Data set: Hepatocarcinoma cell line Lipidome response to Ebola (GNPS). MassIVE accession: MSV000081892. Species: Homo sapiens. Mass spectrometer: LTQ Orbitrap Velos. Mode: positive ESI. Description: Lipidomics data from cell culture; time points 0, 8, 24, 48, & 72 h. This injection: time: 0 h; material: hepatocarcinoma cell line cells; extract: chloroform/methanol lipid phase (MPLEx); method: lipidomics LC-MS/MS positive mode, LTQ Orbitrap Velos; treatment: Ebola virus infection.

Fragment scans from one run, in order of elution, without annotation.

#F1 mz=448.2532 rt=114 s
99.031 (19), 113.134 (16), 115.073 (19), 123.027 (14), 141.156 (14), 157.098 (15), 169.055 (29), 187.062 (16), 318.235 (40), 371.289 (14), 413.293 (30), 429.504 (15), 430.372 (33), 431.222 (100)

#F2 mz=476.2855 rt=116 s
329.138 (8), 346.263 (9), 347.275 (12), 377.327 (7), 389.386 (7), 403.262 (8), 417.388 (13), 419.236 (10), 431.351 (10), 441.393 (9), 442.343 (9), 458.486 (12), 459.322 (100), 460.269 (44)

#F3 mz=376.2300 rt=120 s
97.041 (13), 99.023 (36), 101.104 (8), 111.086 (7), 113.036 (12), 115.108 (7), 141.064 (8), 157.072 (44), 169.160 (11), 299.177 (8), 341.173 (35), 357.382 (7), 358.279 (22), 359.162 (100)

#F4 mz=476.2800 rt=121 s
111.121 (7), 113.070 (8), 123.059 (8), 157.038 (8), 169.030 (5), 215.209 (6), 329.250 (7), 346.250 (14), 399.321 (9), 425.289 (6), 441.217 (24), 457.299 (9), 458.303 (19), 459.243 (100)

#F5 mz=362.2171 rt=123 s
97.094 (18), 99.054 (23), 101.088 (11), 111.145 (11), 113.117 (13), 115.151 (10), 123.027 (11), 141.139 (9), 157.183 (13), 232.190 (7), 287.332 (7), 327.237 (15), 344.269 (22), 345.200 (100)

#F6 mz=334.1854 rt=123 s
97.098 (35), 99.101 (21), 101.040 (29), 109.099 (18), 113.150 (37), 115.132 (25), 149.112 (16), 157.165 (17), 167.138 (24), 171.060 (51), 274.193 (18), 299.077 (31), 316.287 (83), 317.198 (100)

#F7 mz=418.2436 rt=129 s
275.126 (8), 289.245 (7), 299.202 (7), 331.286 (6), 359.244 (20), 361.227 (13), 363.285 (7), 373.332 (15), 375.372 (10), 383.322 (9), 384.289 (9), 391.411 (7), 401.317 (100), 402.233 (64)

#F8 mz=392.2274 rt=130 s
97.048 (20), 99.101 (31), 111.131 (11), 113.037 (25), 115.114 (12), 153.115 (11), 157.044 (29), 329.206 (12), 332.140 (14), 341.215 (16), 356.376 (13), 357.227 (31), 374.314 (74), 375.165 (100)

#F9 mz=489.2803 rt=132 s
123.146 (13), 359.327 (11), 369.313 (18), 391.135 (10), 401.356 (13), 413.495 (9), 429.342 (15), 443.384 (10), 453.252 (18), 454.315 (31), 461.373 (8), 471.344 (100), 472.355 (97), 480.826 (66)

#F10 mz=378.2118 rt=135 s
97.090 (55), 101.066 (38), 112.995 (49), 115.110 (76), 123.150 (36), 141.129 (34), 155.142 (16), 157.095 (57), 169.129 (16), 231.123 (21), 248.173 (23), 343.193 (19), 360.219 (100), 361.255 (94)

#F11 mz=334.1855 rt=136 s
97.049 (36), 99.131 (30), 101.105 (39), 109.108 (20), 113.013 (44), 115.079 (33), 123.099 (24), 167.053 (33), 169.119 (30), 171.091 (58), 274.162 (17), 299.132 (23), 316.106 (71), 317.136 (100)

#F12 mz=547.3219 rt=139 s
311.365 (11), 417.166 (38), 427.199 (13), 443.376 (8), 449.246 (9), 459.356 (14), 487.390 (22), 489.302 (15), 501.366 (11), 503.409 (17), 511.503 (9), 512.433 (23), 529.291 (100), 530.333 (55)

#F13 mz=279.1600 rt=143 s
109.099 (7), 123.095 (8), 149.049 (19), 151.106 (6), 191.149 (6), 201.242 (7), 203.175 (6), 205.072 (64), 219.228 (11), 221.250 (13), 233.204 (17), 237.238 (6), 243.198 (24), 261.188 (100)

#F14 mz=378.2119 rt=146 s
95.098 (17), 97.059 (50), 99.057 (40), 101.030 (36), 113.008 (39), 115.047 (58), 123.105 (18), 141.121 (29), 157.166 (40), 231.256 (17), 248.182 (34), 342.330 (16), 360.362 (100), 361.208 (57)

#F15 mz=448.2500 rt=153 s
97.111 (16), 99.126 (25), 109.115 (15), 113.102 (21), 115.144 (21), 123.086 (14), 125.084 (16), 141.126 (15), 169.161 (34), 204.136 (18), 318.214 (48), 371.233 (16), 413.239 (28), 431.342 (100)

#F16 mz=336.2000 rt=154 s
97.110 (10), 99.085 (11), 115.101 (18), 178.180 (9), 218.049 (13), 222.234 (9), 248.237 (14), 276.196 (15), 278.191 (9), 292.233 (10), 300.186 (15), 304.267 (11), 318.323 (100), 319.280 (34)

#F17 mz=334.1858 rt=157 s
97.077 (45), 99.081 (26), 101.069 (33), 115.083 (35), 141.115 (18), 149.114 (23), 156.993 (46), 169.153 (53), 176.054 (20), 271.152 (18), 274.241 (23), 299.253 (20), 316.314 (74), 317.252 (100)

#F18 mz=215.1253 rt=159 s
99.063 (6), 109.142 (12), 119.133 (27), 125.149 (6), 131.040 (6), 153.167 (8), 155.134 (13), 169.129 (23), 173.022 (16), 179.180 (27), 183.162 (7), 187.153 (18), 197.164 (100), 198.000 (7)

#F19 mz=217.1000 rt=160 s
71.942 (4), 87.092 (5), 97.131 (4), 99.121 (8), 105.071 (6), 111.073 (8), 135.154 (9), 147.177 (8), 155.120 (25), 159.200 (34), 173.145 (100), 175.215 (18), 185.187 (15), 199.098 (83)

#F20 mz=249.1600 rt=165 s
118.106 (5), 161.184 (5), 175.227 (8), 176.989 (5), 185.123 (6), 187.212 (6), 189.145 (19), 191.157 (19), 193.191 (7), 203.182 (16), 207.251 (13), 213.109 (7), 221.171 (11), 231.154 (100)

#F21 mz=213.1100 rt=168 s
110.983 (5), 123.124 (4), 135.054 (6), 139.139 (7), 149.154 (7), 153.159 (22), 155.047 (19), 167.114 (13), 177.161 (15), 181.140 (9), 185.230 (20), 194.059 (10), 195.111 (100), 196.227 (8)

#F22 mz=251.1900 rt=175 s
58.972 (39), 101.052 (5), 117.085 (100), 123.137 (6), 135.127 (13), 175.134 (79), 191.113 (7), 193.107 (21), 205.239 (3), 209.100 (10), 215.053 (7), 233.125 (55)

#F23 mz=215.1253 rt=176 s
99.111 (6), 111.091 (7), 113.034 (23), 121.093 (14), 124.124 (8), 127.131 (6), 140.970 (6), 146.117 (6), 155.161 (7), 169.177 (49), 173.158 (37), 179.199 (17), 197.148 (100), 198.082 (22)

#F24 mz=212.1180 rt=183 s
94.092 (4), 113.046 (5), 135.078 (4), 138.004 (6), 138.936 (4), 150.111 (9), 151.197 (5), 152.081 (8), 153.118 (13), 154.175 (13), 169.092 (4), 176.184 (9), 194.161 (100), 195.220 (14)

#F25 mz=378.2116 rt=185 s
97.044 (44), 99.086 (74), 101.107 (36), 111.118 (40), 113.129 (68), 115.134 (45), 123.040 (61), 137.112 (22), 142.055 (30), 157.159 (42), 248.170 (46), 343.300 (28), 360.240 (95), 361.244 (100)

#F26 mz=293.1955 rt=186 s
101.058 (100), 123.104 (7), 159.077 (7), 179.114 (3), 215.187 (4), 217.135 (13), 233.180 (7), 235.256 (7), 239.303 (3), 247.191 (5), 251.190 (4), 257.277 (10), 275.216 (44), 276.218 (3)

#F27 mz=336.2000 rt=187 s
83.115 (7), 111.070 (6), 123.048 (16), 164.207 (12), 222.254 (7), 248.297 (12), 258.220 (5), 276.221 (14), 277.132 (7), 278.177 (8), 290.259 (7), 301.326 (6), 318.236 (100), 319.228 (41)

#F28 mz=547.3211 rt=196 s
311.298 (10), 417.306 (45), 427.062 (14), 433.391 (10), 449.119 (20), 459.225 (14), 487.311 (13), 489.204 (20), 503.396 (10), 511.460 (16), 512.411 (10), 528.417 (20), 529.329 (100), 530.380 (42)

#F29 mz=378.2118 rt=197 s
111.136 (37), 113.066 (49), 115.131 (70), 141.140 (53), 157.095 (62), 248.261 (43), 318.223 (13), 327.184 (12), 331.329 (12), 343.224 (28), 346.381 (13), 359.445 (18), 360.333 (100), 361.288 (87)

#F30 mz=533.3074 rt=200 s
255.208 (12), 343.247 (11), 403.284 (42), 413.228 (11), 435.180 (19), 445.388 (25), 459.316 (12), 473.394 (28), 475.265 (17), 498.437 (22), 515.367 (100), 516.327 (53), 522.093 (14), 524.989 (42)

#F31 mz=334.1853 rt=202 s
97.050 (21), 99.065 (15), 111.075 (14), 113.145 (21), 115.128 (18), 123.048 (12), 139.098 (12), 149.154 (14), 157.128 (10), 169.100 (30), 171.082 (20), 299.204 (20), 316.353 (48), 317.178 (100)

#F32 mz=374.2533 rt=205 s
113.044 (22), 123.164 (3), 146.102 (100), 169.089 (7), 171.219 (4), 187.117 (11), 227.156 (5), 297.200 (5), 338.346 (3), 339.202 (12), 356.324 (14), 357.197 (50)

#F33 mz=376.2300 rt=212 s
97.075 (15), 99.068 (38), 111.052 (6), 113.080 (10), 115.125 (5), 123.157 (11), 127.089 (6), 157.047 (43), 169.168 (10), 299.226 (6), 325.142 (5), 341.288 (33), 358.331 (28), 359.188 (100)

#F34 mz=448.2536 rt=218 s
97.078 (18), 99.036 (22), 109.125 (14), 113.024 (18), 115.092 (21), 123.144 (16), 141.151 (15), 157.125 (14), 169.189 (37), 318.292 (44), 371.320 (16), 413.255 (28), 429.479 (15), 431.255 (100)

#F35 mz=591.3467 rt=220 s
273.201 (11), 405.199 (11), 461.241 (56), 493.139 (27), 503.242 (21), 529.390 (14), 530.760 (14), 531.439 (32), 533.349 (27), 555.370 (13), 556.332 (16), 572.763 (25), 573.422 (100), 574.416 (32)

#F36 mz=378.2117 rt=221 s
85.120 (14), 95.132 (14), 99.063 (55), 109.137 (11), 113.126 (27), 115.059 (40), 141.174 (21), 157.143 (32), 159.085 (8), 230.953 (16), 342.231 (14), 343.242 (14), 360.180 (100), 361.188 (50)

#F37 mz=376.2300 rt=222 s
97.135 (14), 99.014 (50), 111.012 (10), 113.025 (13), 115.061 (8), 123.067 (8), 141.078 (7), 157.017 (46), 169.055 (12), 171.104 (7), 299.154 (10), 341.115 (50), 358.384 (40), 359.154 (100)

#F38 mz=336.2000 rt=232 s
97.049 (7), 99.033 (7), 115.108 (9), 164.106 (8), 193.067 (6), 222.174 (7), 273.138 (6), 276.029 (7), 278.189 (7), 290.337 (8), 300.339 (10), 301.210 (9), 318.237 (100), 319.228 (35)

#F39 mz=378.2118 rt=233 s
97.064 (35), 99.041 (66), 101.119 (41), 111.082 (31), 113.138 (29), 115.088 (52), 123.091 (24), 141.100 (23), 157.152 (51), 248.236 (58), 343.060 (36), 359.261 (21), 360.284 (99), 361.261 (100)

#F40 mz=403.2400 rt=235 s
255.246 (11), 283.337 (14), 305.150 (11), 326.293 (13), 329.296 (28), 343.327 (20), 345.323 (16), 357.309 (12), 361.385 (14), 367.375 (22), 368.313 (12), 384.406 (23), 385.329 (100), 386.262 (75)

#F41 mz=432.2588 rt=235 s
97.117 (5), 99.029 (7), 111.110 (4), 113.104 (6), 123.059 (4), 127.003 (4), 157.142 (5), 302.203 (8), 355.245 (4), 377.177 (5), 381.304 (7), 397.236 (17), 414.336 (10), 415.267 (100)

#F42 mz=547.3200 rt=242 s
181.164 (10), 311.300 (12), 417.335 (38), 427.283 (11), 449.151 (18), 459.254 (13), 487.214 (21), 489.360 (17), 503.388 (11), 511.548 (12), 512.315 (20), 515.214 (24), 529.223 (100), 530.286 (51)

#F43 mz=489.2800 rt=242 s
299.210 (9), 341.261 (9), 359.127 (23), 401.347 (16), 426.140 (8), 429.338 (20), 431.433 (13), 443.430 (9), 445.317 (17), 453.373 (15), 454.340 (16), 471.310 (100), 472.343 (57), 480.896 (58)

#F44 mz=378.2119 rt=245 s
97.077 (42), 99.088 (52), 101.131 (24), 111.131 (35), 113.032 (39), 115.133 (57), 123.093 (36), 141.065 (26), 142.109 (15), 157.069 (30), 318.216 (16), 343.277 (15), 360.221 (100), 361.174 (55)

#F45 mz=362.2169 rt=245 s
95.064 (5), 97.048 (16), 99.071 (19), 109.127 (6), 111.066 (8), 113.075 (14), 115.138 (6), 123.096 (13), 157.167 (12), 181.181 (5), 232.124 (8), 343.390 (5), 344.302 (23), 345.211 (100)

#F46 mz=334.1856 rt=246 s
97.063 (30), 99.135 (20), 101.137 (23), 109.112 (16), 113.082 (20), 115.066 (23), 167.122 (17), 169.111 (37), 171.148 (23), 274.217 (11), 299.253 (14), 306.279 (16), 316.265 (71), 317.241 (100)

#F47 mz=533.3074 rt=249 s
123.139 (11), 343.232 (16), 403.272 (37), 435.129 (17), 445.383 (20), 457.358 (12), 473.313 (47), 475.336 (21), 477.374 (27), 497.449 (15), 498.361 (15), 515.353 (100), 516.299 (46), 524.900 (40)

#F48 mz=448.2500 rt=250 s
97.056 (18), 99.045 (24), 109.060 (14), 113.005 (19), 115.142 (20), 123.133 (18), 157.136 (15), 169.100 (32), 204.106 (15), 318.184 (32), 392.101 (28), 413.192 (31), 430.374 (39), 431.238 (100)

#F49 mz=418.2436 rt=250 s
97.064 (53), 109.099 (36), 121.980 (36), 123.042 (43), 123.081 (100), 157.089 (37), 173.101 (34), 193.085 (48), 230.790 (36), 252.939 (34), 273.110 (36), 310.914 (34), 346.414 (34), 413.302 (35)

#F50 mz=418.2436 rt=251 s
123.072 (7), 275.120 (8), 319.247 (6), 331.194 (8), 359.331 (15), 363.230 (13), 373.301 (14), 375.418 (6), 377.436 (7), 383.273 (14), 384.196 (8), 400.354 (8), 401.312 (100), 402.250 (32)

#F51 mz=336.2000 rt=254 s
101.057 (6), 109.120 (5), 113.056 (10), 115.025 (14), 123.108 (10), 131.138 (6), 137.081 (6), 178.224 (7), 222.118 (13), 290.311 (6), 300.271 (14), 301.183 (8), 318.251 (100), 319.260 (32)

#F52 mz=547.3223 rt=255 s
311.259 (21), 343.222 (15), 371.179 (17), 417.228 (51), 449.090 (18), 459.334 (19), 487.198 (27), 489.401 (27), 511.374 (15), 512.384 (26), 515.270 (42), 528.609 (21), 529.418 (100), 530.406 (64)

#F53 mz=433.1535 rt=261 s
113.032 (6), 215.231 (10), 223.015 (10), 245.038 (13), 271.227 (9), 279.095 (30), 321.062 (28), 335.198 (74), 377.072 (100), 387.301 (8), 397.400 (5), 398.320 (5), 415.286 (46), 416.250 (26)

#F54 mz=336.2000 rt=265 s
99.116 (7), 113.075 (8), 164.206 (11), 204.206 (10), 206.168 (6), 222.266 (17), 248.285 (10), 276.189 (14), 278.269 (6), 292.182 (6), 300.297 (17), 301.107 (7), 318.280 (100), 319.164 (37)

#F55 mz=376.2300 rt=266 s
97.129 (10), 98.987 (32), 109.133 (9), 111.092 (8), 113.053 (14), 115.115 (9), 123.114 (9), 125.103 (7), 157.084 (53), 169.064 (11), 341.141 (41), 357.263 (7), 358.387 (35), 359.164 (100)

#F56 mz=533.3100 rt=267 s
343.172 (17), 403.300 (41), 433.325 (14), 445.266 (16), 471.393 (16), 473.388 (39), 475.311 (20), 477.315 (24), 497.360 (26), 498.386 (24), 514.657 (23), 515.359 (100), 516.412 (47), 524.918 (53)

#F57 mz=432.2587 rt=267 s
99.058 (7), 111.068 (5), 113.061 (8), 123.113 (5), 127.061 (5), 157.119 (5), 171.124 (5), 302.140 (7), 355.156 (6), 381.306 (6), 387.231 (9), 397.213 (14), 414.489 (17), 415.250 (100)

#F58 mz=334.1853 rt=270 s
97.038 (33), 101.130 (22), 109.001 (17), 111.111 (10), 112.998 (15), 115.119 (26), 149.146 (18), 169.146 (26), 171.144 (22), 243.229 (11), 274.321 (14), 299.260 (16), 316.240 (51), 317.280 (100)

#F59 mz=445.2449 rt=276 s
123.113 (13), 255.199 (17), 313.209 (14), 315.236 (12), 357.352 (15), 385.320 (16), 387.204 (15), 389.307 (12), 409.333 (16), 410.303 (12), 427.354 (100), 428.353 (83), 429.171 (37), 436.944 (21)

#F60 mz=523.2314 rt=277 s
279.231 (23), 293.189 (15), 365.339 (12), 393.309 (29), 409.207 (15), 435.318 (24), 449.282 (14), 463.340 (47), 465.187 (68), 477.404 (14), 479.395 (14), 487.345 (16), 504.586 (41), 505.412 (100)

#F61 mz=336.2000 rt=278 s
97.116 (6), 99.117 (11), 123.070 (8), 131.173 (9), 164.145 (6), 222.191 (9), 247.255 (6), 248.257 (5), 276.285 (8), 278.214 (10), 300.237 (10), 301.163 (7), 318.256 (100), 319.185 (33)

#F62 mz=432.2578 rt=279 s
99.114 (5), 111.055 (5), 113.090 (9), 127.166 (6), 157.131 (5), 169.091 (5), 171.132 (4), 302.347 (8), 355.250 (6), 381.333 (5), 387.224 (82), 397.275 (14), 414.358 (12), 415.290 (100)

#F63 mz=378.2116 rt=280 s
97.034 (42), 99.036 (59), 101.086 (43), 113.106 (43), 115.123 (48), 123.057 (37), 141.079 (27), 142.143 (25), 157.026 (24), 231.138 (22), 248.178 (50), 359.426 (22), 360.307 (100), 361.280 (59)

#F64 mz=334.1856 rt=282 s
97.108 (29), 101.134 (32), 109.133 (14), 111.125 (16), 113.121 (35), 115.143 (21), 149.118 (18), 157.122 (40), 169.102 (37), 171.188 (23), 276.227 (14), 278.153 (17), 316.256 (70), 317.287 (100)

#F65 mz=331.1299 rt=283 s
83.043 (9), 101.139 (4), 175.033 (65), 181.034 (6), 227.080 (9), 231.054 (36), 275.080 (100), 313.220 (11)

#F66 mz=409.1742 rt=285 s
137.100 (6), 223.167 (7), 251.236 (7), 279.107 (9), 291.243 (7), 295.186 (9), 309.175 (8), 321.300 (12), 349.201 (30), 351.239 (8), 363.365 (11), 373.286 (15), 390.294 (20), 391.327 (100)

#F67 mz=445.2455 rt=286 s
160.091 (10), 271.198 (8), 315.098 (10), 327.217 (8), 357.290 (11), 371.158 (14), 387.220 (30), 413.424 (13), 426.438 (10), 427.251 (100), 428.382 (63), 429.312 (18), 436.879 (36), 439.081 (10)

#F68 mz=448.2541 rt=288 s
97.114 (18), 99.080 (18), 109.063 (14), 113.137 (15), 115.079 (19), 169.068 (33), 318.185 (34), 353.198 (16), 371.133 (15), 391.219 (18), 413.323 (32), 429.437 (18), 430.397 (39), 431.258 (100)

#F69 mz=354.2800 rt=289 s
103.080 (100), 175.085 (52), 336.300 (8), 337.232 (26)

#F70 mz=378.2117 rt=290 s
97.130 (73), 99.066 (70), 101.132 (32), 111.106 (35), 113.131 (37), 115.075 (78), 123.143 (35), 141.167 (44), 142.078 (34), 157.106 (60), 248.184 (62), 359.323 (27), 360.297 (100), 361.242 (87)

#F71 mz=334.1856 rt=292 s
97.120 (26), 99.038 (25), 101.037 (34), 109.146 (20), 113.075 (26), 115.091 (31), 149.104 (17), 157.066 (27), 167.138 (26), 169.082 (28), 171.163 (19), 299.125 (18), 316.216 (72), 317.186 (100)

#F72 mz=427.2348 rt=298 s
183.137 (13), 185.116 (21), 237.156 (13), 239.186 (13), 295.104 (16), 297.182 (42), 315.226 (45), 339.144 (19), 367.043 (32), 381.341 (25), 391.123 (16), 408.405 (13), 409.282 (100), 410.355 (16)

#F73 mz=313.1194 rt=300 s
83.064 (54), 169.132 (4), 171.139 (4), 175.020 (23), 181.111 (5), 183.175 (4), 207.174 (4), 225.179 (8), 227.099 (7), 253.203 (6), 257.077 (100), 267.183 (11), 277.209 (8), 295.193 (40)

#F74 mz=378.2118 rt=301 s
99.065 (100), 101.128 (62), 111.119 (60), 113.083 (71), 115.117 (71), 141.072 (54), 151.087 (19), 155.148 (33), 157.076 (73), 171.119 (28), 248.256 (83), 342.378 (24), 343.265 (21), 361.343 (85)

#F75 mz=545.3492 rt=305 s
355.094 (12), 357.143 (15), 413.299 (13), 415.206 (36), 457.379 (12), 471.200 (11), 485.309 (37), 487.280 (25), 499.433 (12), 509.559 (15), 510.421 (24), 526.307 (24), 527.450 (100), 528.365 (56)

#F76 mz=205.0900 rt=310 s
109.138 (16), 119.094 (4), 145.147 (21), 147.148 (12), 149.078 (100), 159.091 (21), 161.187 (15), 163.119 (49), 187.161 (83)

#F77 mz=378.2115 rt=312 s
99.059 (66), 111.073 (33), 113.052 (49), 115.101 (45), 123.081 (24), 137.180 (15), 141.136 (21), 155.168 (13), 157.128 (39), 231.085 (18), 248.247 (36), 343.316 (18), 360.273 (100), 361.255 (59)

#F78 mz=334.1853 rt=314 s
99.030 (12), 109.110 (15), 111.109 (9), 113.070 (14), 115.093 (16), 123.085 (12), 125.089 (10), 131.152 (10), 157.071 (17), 169.172 (25), 171.170 (26), 299.138 (14), 316.139 (51), 317.227 (100)

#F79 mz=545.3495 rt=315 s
146.994 (14), 205.080 (25), 211.194 (21), 267.198 (21), 357.366 (20), 413.447 (23), 415.221 (20), 457.178 (34), 468.257 (15), 485.451 (34), 489.176 (29), 510.503 (28), 527.464 (100), 528.415 (45)

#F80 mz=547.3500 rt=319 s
146.187 (16), 153.995 (18), 299.057 (16), 451.018 (19), 530.524 (18), 547.357 (100)

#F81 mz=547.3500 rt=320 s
311.296 (13), 362.356 (13), 417.346 (19), 447.225 (16), 459.543 (13), 487.316 (19), 488.409 (10), 489.378 (10), 501.362 (17), 511.337 (14), 515.201 (11), 528.682 (12), 529.403 (100), 530.411 (30)

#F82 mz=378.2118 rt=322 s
97.081 (47), 98.971 (86), 111.145 (27), 113.042 (49), 115.105 (65), 123.144 (48), 141.127 (27), 157.158 (43), 248.211 (52), 320.096 (21), 321.269 (24), 322.171 (83), 360.356 (100), 361.208 (82)

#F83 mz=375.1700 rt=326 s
263.047 (46), 319.109 (100), 375.172 (61)

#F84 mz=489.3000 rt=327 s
123.042 (5), 247.010 (4), 254.738 (3), 263.035 (8), 310.282 (4), 319.107 (5), 320.112 (10), 366.053 (4), 375.172 (10), 376.176 (60), 377.179 (100), 432.235 (6), 433.241 (32), 476.813 (4)

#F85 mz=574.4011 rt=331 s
325.318 (7), 399.291 (9), 443.456 (6), 487.378 (6), 497.125 (15), 498.166 (7), 511.404 (8), 516.405 (11), 523.434 (11), 538.710 (10), 539.371 (35), 555.552 (19), 556.478 (100), 557.494 (93)

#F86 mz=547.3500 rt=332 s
361.082 (9), 417.266 (23), 459.258 (10), 473.351 (9), 485.568 (12), 486.836 (20), 487.490 (32), 488.345 (12), 501.381 (10), 511.465 (12), 512.270 (15), 528.476 (14), 529.438 (100), 530.403 (34)

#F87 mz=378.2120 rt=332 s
95.106 (42), 99.097 (70), 101.099 (50), 111.113 (35), 113.100 (63), 115.127 (57), 123.097 (55), 141.107 (57), 157.069 (42), 248.285 (45), 321.320 (61), 322.158 (75), 360.246 (100), 361.235 (97)

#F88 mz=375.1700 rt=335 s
263.047 (47), 319.110 (100), 375.173 (61)

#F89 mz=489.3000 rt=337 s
376.240 (8), 377.218 (12), 431.258 (4), 432.309 (40), 433.269 (100), 471.380 (3)

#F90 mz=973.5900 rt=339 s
263.013 (4), 319.067 (10), 375.111 (54), 431.197 (44), 487.270 (100), 956.665 (4)

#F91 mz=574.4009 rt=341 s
123.139 (14), 137.101 (14), 205.137 (11), 405.385 (10), 444.274 (13), 488.258 (10), 497.337 (16), 511.366 (15), 514.311 (13), 538.706 (17), 539.444 (66), 555.534 (27), 556.550 (85), 557.393 (100)
